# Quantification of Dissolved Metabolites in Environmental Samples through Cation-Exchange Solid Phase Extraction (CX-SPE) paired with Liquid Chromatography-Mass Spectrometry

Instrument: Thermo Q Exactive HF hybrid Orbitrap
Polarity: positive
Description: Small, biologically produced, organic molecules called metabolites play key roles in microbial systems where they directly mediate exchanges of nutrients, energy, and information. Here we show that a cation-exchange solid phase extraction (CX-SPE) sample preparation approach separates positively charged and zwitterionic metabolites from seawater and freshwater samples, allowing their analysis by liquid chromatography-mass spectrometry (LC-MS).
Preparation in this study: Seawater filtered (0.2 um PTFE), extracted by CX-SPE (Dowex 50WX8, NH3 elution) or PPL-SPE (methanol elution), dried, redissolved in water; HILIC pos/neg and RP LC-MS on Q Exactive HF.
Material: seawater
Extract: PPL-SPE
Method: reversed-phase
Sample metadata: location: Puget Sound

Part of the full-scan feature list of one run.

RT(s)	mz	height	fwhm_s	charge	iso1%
446	288.217	6.9e4	3	-	-
447	422.197	7.6e4	7	-	-
448	350.176	1.7e5	7	-	-
449	223.097	1.3e5	3	-	-
449	149.024	4.5e5	4	1	11
449	181.048	8.6e4	58	-	-
450	183.989	8.3e4	11	-	-
450	192.977	1.8e5	422	1	15
450	102.092	1.8e5	1	-	-
450	241.228	1.0e5	3	-	-
451	334.181	8.1e4	5	-	-
452	286.157	2.0e5	3	-	-
452	384.181	1.7e5	5	1	27
452	94.546	1.1e5	7	-	-
452	111.021	3.3e5	21	-	-
452	237.149	1.4e5	3	-	-
452	235.076	7.5e4	5	-	-
452	241.080	1.0e5	4	-	-
453	331.133	3.6e5	5	1	28
453	177.091	1.1e5	4	-	-
454	183.989	6.6e4	3	-	-
454	331.186	2.1e5	1	-	-
454	102.027	6.7e4	3	-	-
455	329.174	1.4e5	3	-	-
455	113.060	2.6e5	3	-	-
455	265.105	2.2e5	3	-	-
456	172.170	1.3e5	3	-	-
456	288.181	7.9e4	3	-	-
456	183.989	7.3e4	2	-	-
456	219.175	7.7e4	3	-	-
457	111.537	9.0e4	10	-	-
458	98.995	1.2e5	423	-	-
458	169.009	7.4e4	52	-	-
459	243.243	1.6e5	3	-	-
459	205.123	8.9e4	4	-	-
459	197.154	6.7e4	10	-	-
459	111.021	3.4e5	8	-	-
460	124.041	1.3e5	48	-	-
460	209.077	1.7e5	4	-	-
461	145.170	7.3e4	185	-	-
